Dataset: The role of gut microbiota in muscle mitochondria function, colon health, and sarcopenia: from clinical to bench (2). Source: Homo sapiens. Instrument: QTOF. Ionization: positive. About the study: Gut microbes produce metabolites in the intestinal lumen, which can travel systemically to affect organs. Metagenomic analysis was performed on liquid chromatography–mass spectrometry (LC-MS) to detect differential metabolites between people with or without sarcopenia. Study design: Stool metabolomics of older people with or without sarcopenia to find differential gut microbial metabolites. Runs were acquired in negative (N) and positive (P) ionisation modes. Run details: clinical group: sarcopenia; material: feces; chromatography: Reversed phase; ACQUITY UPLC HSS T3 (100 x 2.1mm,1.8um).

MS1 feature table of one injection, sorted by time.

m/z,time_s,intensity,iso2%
69.070,45,7.8e2,-
279.047,45,5.0e2,-
261.928,45,4.3e2,-
197.990,46,6.4e2,-
179.982,48,3.6e2,-
169.074,48,5.7e2,-
236.008,48,5.5e2,-
107.126,49,7.9e2,-
116.107,49,6.8e2,-
186.053,49,6.2e2,-
383.092,49,4.2e2,-
201.159,49,3.8e2,-
103.040,50,1.2e3,-
367.099,50,1.1e3,-
242.043,50,1.1e3,-
175.119,50,9.8e2,-
176.165,50,9.8e2,-
287.244,50,9.0e2,-
117.054,50,9.0e2,-
296.226,50,7.8e2,-
136.087,50,6.6e2,-
152.069,50,6.2e2,-
321.058,50,4.2e2,-
275.197,50,3.9e2,-
289.139,50,8.4e2,-
148.061,50,8.1e2,-
347.094,50,8.1e2,-
85.029,50,7.6e2,-
176.128,50,7.0e2,-
189.160,50,6.2e2,-
86.061,50,5.1e2,-
261.036,50,4.8e2,-
83.060,50,4.2e2,-
149.107,50,3.9e2,-
55.055,51,9.3e2,-
158.118,51,6.6e2,-
525.119,51,5.0e2,-
182.081,51,1.0e3,-
200.175,51,9.3e2,-
173.165,51,8.2e2,-
479.115,51,8.2e2,-
174.112,51,8.1e2,-
246.108,51,7.6e2,-
167.136,51,5.5e2,-
439.121,51,5.4e2,-
244.202,51,4.5e2,-
173.140,52,5.3e2,-
301.089,52,1.2e3,-
349.089,52,9.4e2,-
347.073,52,9.3e2,-
377.084,52,8.3e2,-
277.069,52,4.7e2,-
303.106,52,4.4e2,-
187.113,53,1.2e3,-
182.058,53,7.3e2,-
112.112,53,6.3e2,-
397.015,53,8.4e2,-
319.000,53,8.4e2,-
91.005,53,8.0e2,-
130.012,53,8.0e2,-
274.966,53,7.4e2,-
145.988,53,6.9e2,-
116.977,54,1.0e3,-
333.017,54,8.0e2,-
60.082,54,7.8e2,-
334.978,54,7.3e2,-
412.991,54,7.2e2,-
180.981,54,6.4e2,-
129.514,54,5.7e2,-
90.507,54,5.7e2,-
243.017,54,4.4e2,-
256.965,54,4.3e2,-
187.155,54,3.0e2,-
74.479,54,3.0e2,-
74.983,54,5.2e2,-
185.164,55,4.5e2,-
122.500,55,4.1e2,-
194.962,56,1.0e3,-
138.000,56,8.0e2,-
137.504,56,6.0e2,-
168.113,56,4.3e2,-
196.957,56,3.9e2,-
152.071,57,1.1e3,-
255.098,57,1.0e3,-
203.150,57,1.0e3,-
169.097,57,8.4e2,-
229.154,57,6.7e2,-
87.044,57,6.4e2,-
98.497,57,6.2e2,-
230.959,57,5.2e2,-
351.976,57,4.6e2,-
335.991,57,4.5e2,-
76.076,57,4.4e2,-
91.481,57,4.1e2,-
378.175,57,3.8e2,-
219.134,57,3.7e2,-
162.149,57,3.1e2,-
101.950,57,2.8e2,-
124.039,57,9.9e2,-
160.097,57,4.7e2,-
242.000,57,4.7e2,-
148.061,57,3.2e2,-
226.069,57,2.5e2,-
158.118,58,7.7e2,-
138.055,58,5.7e2,-
153.101,58,5.2e2,-
229.129,58,5.0e2,-
308.973,58,3.9e2,-
144.102,58,3.3e2,-
272.975,58,2.9e2,-
106.980,58,2.8e2,-
98.993,58,1.1e3,-
179.964,58,9.1e2,-
218.139,58,7.0e2,-
140.071,58,6.8e2,-
162.058,58,5.3e2,-
55.055,58,5.2e2,-
200.129,58,4.3e2,-
56.050,58,3.9e2,-
367.953,58,3.8e2,-
133.032,58,3.2e2,-
216.207,59,5.3e2,-
203.176,59,4.5e2,-
51.477,59,6.9e2,-
201.159,59,4.5e2,-
255.964,59,3.4e2,-
68.050,59,1.2e3,-
209.964,59,1.1e3,-
61.011,59,9.8e2,-
150.951,59,7.1e2,-
135.092,59,6.6e2,-
125.071,59,5.2e2,-
249.979,59,5.2e2,-
62.019,59,3.8e2,-
78.014,59,3.5e2,-
50.973,59,2.9e2,-
190.966,59,2.5e2,-
144.048,60,1.1e3,-
176.079,60,9.3e2,-
65.994,60,7.4e2,-
275.197,60,5.1e2,-
98.470,60,4.6e2,-
223.020,60,4.1e2,-
163.047,60,3.9e2,-
134.920,60,3.1e2,-
146.092,60,9.5e2,-
270.976,60,6.9e2,-
287.977,60,3.7e2,-
144.138,61,9.2e2,-
176.128,61,4.9e2,-
189.160,61,1.0e3,-
149.107,62,9.8e2,-
137.071,62,9.0e2,-
203.139,62,1.2e3,-
89.108,62,5.2e2,-
74.061,62,5.0e2,-
150.092,63,1.1e3,-
137.107,63,5.6e2,-
94.041,64,4.2e2,-
150.102,64,8.1e2,-
260.197,65,6.4e2,-
205.118,65,4.3e2,-
96.044,66,1.2e3,-
189.124,66,1.1e3,-
213.159,66,5.6e2,-
113.108,66,5.2e2,-
157.133,66,2.8e2,-
175.108,67,1.2e3,-
245.151,67,1.0e3,-
102.055,67,8.6e2,-
152.071,67,7.6e2,-
168.066,67,7.3e2,-
85.029,67,4.5e2,-
246.145,67,3.8e2,-
173.139,67,1.2e3,-
188.128,67,1.1e3,-
360.165,67,1.0e3,-
112.050,67,1.0e3,-
56.050,67,1.0e3,-
91.055,67,9.0e2,-
152.056,67,8.2e2,-
119.035,67,7.9e2,-
119.050,67,7.9e2,-
180.102,67,7.2e2,-
245.187,67,6.5e2,-
144.102,67,6.5e2,-
147.044,67,6.1e2,-
268.104,67,5.5e2,-
333.115,67,5.5e2,-
253.155,67,5.4e2,-
158.092,67,5.3e2,-
319.078,67,5.2e2,-
269.159,67,3.0e2,-
187.108,67,2.5e2,-
303.105,68,1.3e3,-
146.118,68,1.2e3,-
159.029,68,7.2e2,-
438.196,68,6.5e2,-
231.144,68,6.4e2,-
122.072,68,5.6e2,-
